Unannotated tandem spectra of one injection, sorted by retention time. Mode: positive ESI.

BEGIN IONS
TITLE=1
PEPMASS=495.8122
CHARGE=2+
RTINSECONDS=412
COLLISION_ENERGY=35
490.807 491
472.796 999
471.794 190
427.799 207
409.789 301
382.802 204
364.791 451
363.789 158
337.803 345
336.802 142
319.793 460
318.791 227
309.808 156
292.805 132
271.118 153
270.115 118
183.083 139
173.463 183
END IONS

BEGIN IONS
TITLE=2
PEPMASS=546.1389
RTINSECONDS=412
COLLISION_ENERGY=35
511.160 745
428.897 999
158.026 826
77.882 845
END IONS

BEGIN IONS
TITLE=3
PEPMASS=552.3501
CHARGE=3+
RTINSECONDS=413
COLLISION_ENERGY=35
1145.862 634
760.152 599
660.005 526
608.659 525
525.174 568
423.510 528
290.718 535
287.924 474
228.054 578
221.137 807
207.500 497
177.111 721
173.460 999
154.790 538
147.384 478
147.366 747
147.358 959
138.742 599
END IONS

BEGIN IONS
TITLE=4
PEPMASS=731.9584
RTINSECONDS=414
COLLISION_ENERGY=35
488.788 95
441.088 92
421.889 98
221.138 116
178.116 96
177.113 279
168.905 100
133.086 594
124.873 99
89.060 999
87.044 220
END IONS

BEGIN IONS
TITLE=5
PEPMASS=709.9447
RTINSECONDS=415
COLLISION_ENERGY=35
664.459 141
608.396 118
577.918 110
567.480 110
496.273 175
467.863 108
221.922 113
180.194 112
177.112 219
169.990 104
167.822 101
145.882 100
133.086 664
89.060 999
87.044 222
83.034 96
END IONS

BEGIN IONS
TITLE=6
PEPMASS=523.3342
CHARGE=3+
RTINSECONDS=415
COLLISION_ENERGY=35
1282.278 299
969.849 237
871.361 261
826.472 256
435.633 244
409.974 276
354.972 312
330.843 217
296.044 235
221.138 558
221.035 200
178.115 176
177.111 391
173.460 724
169.235 207
150.812 180
136.000 179
133.085 999
END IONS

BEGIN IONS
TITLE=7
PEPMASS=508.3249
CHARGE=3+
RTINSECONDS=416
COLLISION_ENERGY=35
1461.131 304
1094.859 336
1060.924 334
916.908 273
720.225 288
553.646 270
491.431 547
426.807 284
239.148 331
221.138 553
177.112 538
173.459 399
147.375 455
147.366 389
147.357 698
147.349 422
147.340 285
133.085 999
END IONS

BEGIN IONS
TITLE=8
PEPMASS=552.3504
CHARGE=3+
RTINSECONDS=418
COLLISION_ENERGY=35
1172.642 176
691.216 150
535.457 402
368.415 148
268.787 131
259.912 134
245.695 128
221.672 124
221.138 307
199.124 197
198.475 128
177.121 114
177.111 368
173.467 199
173.458 999
144.469 129
140.056 120
END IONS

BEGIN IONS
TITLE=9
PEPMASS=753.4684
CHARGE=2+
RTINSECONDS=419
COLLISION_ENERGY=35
1462.010 81
1375.334 100
573.352 76
560.801 88
221.136 93
197.797 70
187.182 79
180.492 72
177.111 111
173.462 999
173.453 145
155.289 66
142.592 56
139.683 52
134.032 52
133.085 362
131.348 52
128.957 44
END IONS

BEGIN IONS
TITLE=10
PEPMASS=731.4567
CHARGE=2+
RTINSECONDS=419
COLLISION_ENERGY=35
1361.187 298
871.067 280
533.158 277
478.848 228
318.310 205
314.011 202
249.520 185
221.137 309
177.112 418
173.459 391
158.185 195
152.844 181
147.380 182
147.371 315
147.361 311
147.352 408
147.343 252
133.085 999
END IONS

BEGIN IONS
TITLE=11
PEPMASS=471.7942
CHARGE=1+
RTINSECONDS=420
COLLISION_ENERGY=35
359.870 870
209.073 934
129.872 999
126.023 928
END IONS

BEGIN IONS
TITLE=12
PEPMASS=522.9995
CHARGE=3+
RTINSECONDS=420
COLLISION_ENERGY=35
842.669 264
738.757 262
560.108 211
389.782 216
287.872 200
221.137 232
201.193 230
199.124 452
177.111 428
173.464 305
173.456 313
158.455 234
147.374 246
147.364 308
147.355 390
147.345 234
147.337 250
133.085 999
END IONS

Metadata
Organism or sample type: Homo sapiens
Acquired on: Obitrap ID-X Tribrid
Run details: clinical group: deceased body donor; material: tibial bone; method: HILIC, positive ESI, metabolomics; time: 2-10 days (fresh, pre-placement); decomposition stage: Fresh
Data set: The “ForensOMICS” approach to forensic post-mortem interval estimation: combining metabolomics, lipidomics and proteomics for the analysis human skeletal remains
